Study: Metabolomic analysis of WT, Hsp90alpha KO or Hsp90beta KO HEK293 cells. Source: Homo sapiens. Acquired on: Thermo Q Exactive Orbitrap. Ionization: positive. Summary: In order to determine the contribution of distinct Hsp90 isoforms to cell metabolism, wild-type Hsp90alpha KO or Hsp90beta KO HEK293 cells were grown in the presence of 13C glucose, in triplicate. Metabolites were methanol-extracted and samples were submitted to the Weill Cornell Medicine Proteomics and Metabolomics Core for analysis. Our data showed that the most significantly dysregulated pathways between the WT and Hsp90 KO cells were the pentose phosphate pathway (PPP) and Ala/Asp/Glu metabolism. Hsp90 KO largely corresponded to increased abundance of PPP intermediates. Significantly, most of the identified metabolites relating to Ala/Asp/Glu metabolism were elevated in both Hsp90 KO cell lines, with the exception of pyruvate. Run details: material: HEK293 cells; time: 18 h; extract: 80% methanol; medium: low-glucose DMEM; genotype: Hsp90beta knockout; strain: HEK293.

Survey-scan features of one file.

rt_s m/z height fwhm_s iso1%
644 231.097 2.6e5 19 -
644 171.113 2.4e5 33 -
644 194.084 1.8e5 23 -
644 350.101 1.2e5 12 -
644 329.041 1.2e5 12 -
644 150.058 1.0e5 10 -
644 128.032 9.9e4 5 -
644 190.107 9.6e4 20 -
644 329.005 8.9e4 29 -
644 234.077 8.9e4 10 -
644 234.097 8.6e4 10 -
644 158.096 6.9e4 25 -
644 338.104 6.7e4 5 -
644 133.097 6.7e4 7 -
644 404.056 6.6e4 5 -
644 115.095 6.4e4 12 -
644 99.055 6.1e4 24 -
644 211.092 5.8e4 4 -
644 403.157 5.5e4 8 -
644 170.096 5.5e4 8 -
644 139.050 5.4e4 16 -
644 155.081 5.1e4 20 -
644 172.152 5.0e4 17 -
644 354.082 4.9e4 6 -
644 445.153 4.9e4 8 -
644 245.044 4.7e4 10 -
644 152.082 4.6e4 20 -
644 379.128 4.5e4 6 -
645 337.131 3.9e5 11 -
645 150.014 3.4e5 8 -
645 252.107 2.5e5 13 -
645 389.177 2.2e5 11 -
645 451.239 2.0e5 8 -
645 307.059 1.9e5 16 -
645 473.119 1.7e5 11 -
645 290.065 1.6e5 10 -
645 113.071 1.2e5 14 -
645 177.100 1.2e5 10 -
645 402.154 1.0e5 8 -
645 138.055 9.9e4 23 -
645 342.073 8.7e4 10 -
645 248.160 8.1e4 13 -
645 181.081 7.7e4 12 -
645 260.027 6.6e4 5 -
645 455.198 6.4e4 6 -
645 253.079 5.1e4 8 -
645 145.097 4.1e4 14 -
646 204.086 2.9e5 11 -
646 347.085 1.7e5 6 -
646 240.117 1.4e5 11 -
646 330.073 1.3e5 11 -
646 361.171 1.1e5 6 -
646 300.081 1.1e5 8 -
646 200.103 8.9e4 7 -
646 91.049 8.8e4 12 -
646 219.097 6.2e4 13 -
646 260.114 5.3e4 25 -
647 272.079 1.6e5 16 -
647 162.076 8.4e4 13 -
647 260.074 7.3e4 6 -
647 76.076 3.0e4 8 -
648 331.069 3.5e5 6 -
648 266.094 3.2e5 5 -
648 238.092 2.3e5 10 -
648 514.177 2.1e5 5 -
648 226.101 1.9e5 7 -
648 492.194 1.7e5 6 -
648 96.044 1.1e5 33 -
648 353.051 8.5e4 5 -
648 852.196 8.0e4 5 -
648 274.122 8.0e4 7 -
648 71.072 6.9e4 7 -
648 82.048 6.5e4 16 -
650 222.029 3.5e5 6 -
650 359.168 2.8e5 4 -
650 399.129 2.4e5 7 -
650 869.163 2.0e5 5 -
650 286.590 1.9e5 4 -
650 304.032 1.3e5 4 -
651 379.118 3.6e5 6 -
651 378.123 3.1e5 6 -
651 294.579 3.1e5 5 -
651 536.153 1.4e5 8 -
652 480.654 3.5e5 5 -
652 386.112 3.0e5 8 -
652 86.096 2.8e5 9 -
652 184.039 1.5e5 7 -
653 652.728 3.9e5 7 -
653 744.261 2.1e5 5 -
653 100.360 2.0e5 12 -
653 240.005 9.3e4 11 -
654 184.045 3.4e5 7 -
654 184.094 3.3e5 8 -
654 242.126 3.1e5 7 -
654 733.772 3.0e5 6 106
654 145.639 3.0e5 7 -
654 562.184 2.9e5 8 -
654 73.377 2.2e5 9 -
654 630.338 2.1e5 5 -
654 441.490 1.7e5 14 -
654 315.142 1.2e5 5 -
656 184.138 3.4e5 20 -
656 135.001 3.3e5 11 -
656 824.803 2.8e5 6 93
656 294.095 2.4e5 7 -
656 121.756 1.6e5 6 -
656 561.696 9.4e4 6 -
656 578.226 9.1e4 13 -
656 92.136 6.1e4 12 -
657 104.106 2.4e5 9 -
657 229.960 1.6e5 7 -
657 183.733 1.0e5 12 -
658 795.279 3.6e5 7 58
658 886.811 2.9e5 8 -
658 265.715 2.7e5 9 -
658 71.073 2.6e5 9 -
658 84.207 2.6e5 4 -
658 550.706 2.4e5 6 -
658 353.086 2.0e5 8 -
658 80.973 1.8e5 11 -
658 241.498 1.2e5 5 -
658 140.011 9.1e4 31 -
658 136.089 8.3e4 12 -
659 703.747 3.6e5 6 -
659 130.732 2.3e5 9 -
659 115.087 2.1e5 8 -
659 238.523 1.1e5 12 -
659 107.070 1.1e5 13 -
659 144.937 9.8e4 7 -
659 79.515 6.9e4 15 -
660 540.002 3.0e5 9 -
660 522.174 2.6e5 8 -
660 130.730 2.2e5 13 -
660 163.093 1.9e5 13 -
660 84.202 1.2e5 13 -
661 163.097 1.7e5 12 -
661 803.882 1.6e5 11 -
661 437.396 1.2e5 5 -
661 100.809 1.0e5 6 -
663 104.106 3.0e5 5 -
663 391.284 2.2e5 5 -
664 493.163 3.7e5 19 -
664 828.265 3.0e5 6 -
664 919.297 2.0e5 4 60
665 889.773 3.2e5 11 -
665 83.918 2.3e5 5 -
665 982.308 1.9e5 11 -
665 184.417 1.0e5 5 -
665 79.779 9.2e4 9 -
666 122.257 2.4e5 11 -
666 184.035 2.0e5 13 -
666 77.021 2.0e5 18 -
666 683.467 1.9e5 5 -
666 117.056 1.1e5 5 -
666 76.020 8.3e4 15 -
666 122.255 8.2e4 8 -
667 184.095 3.6e5 18 -
667 389.345 2.3e5 6 -
667 102.130 7.6e4 8 -
668 617.173 3.1e5 14 -
668 981.305 2.6e5 9 -
668 463.125 2.5e5 13 -
668 162.022 1.9e5 14 -
668 184.113 1.3e5 9 -
668 186.073 9.3e4 15 -
668 890.775 7.7e4 9 -
670 76.021 2.2e5 11 -
670 84.042 9.8e4 21 -
671 696.204 1.3e5 13 -
672 922.257 1.9e5 8 -
672 951.782 1.4e5 8 -
673 235.022 3.1e5 8 -
673 77.317 1.7e5 6 -
673 282.118 1.2e5 13 -
673 119.090 6.3e4 11 -
674 79.029 2.0e5 57 -
674 104.061 1.9e5 5 -
674 310.462 9.5e4 7 -
675 153.077 2.0e5 8 -
675 186.052 1.7e5 9 -
675 151.064 1.4e5 6 -
675 77.615 9.9e4 5 -
675 90.649 3.9e4 15 -
677 130.044 3.6e5 8 -
677 172.060 3.4e5 13 -
677 130.045 3.4e5 12 -
677 399.144 3.3e5 25 -
677 90.091 3.0e5 39 -
677 429.056 1.4e5 6 -
677 101.751 9.7e4 9 -
677 820.220 7.3e4 6 -
677 118.122 6.7e4 15 -
677 405.197 6.3e4 15 -
677 126.074 4.0e4 11 -
678 86.051 2.8e5 7 -
678 346.047 2.4e5 20 -
678 150.072 2.4e5 8 -
678 386.620 6.4e4 12 -
678 78.151 4.4e4 11 -
678 70.600 4.0e4 8 -
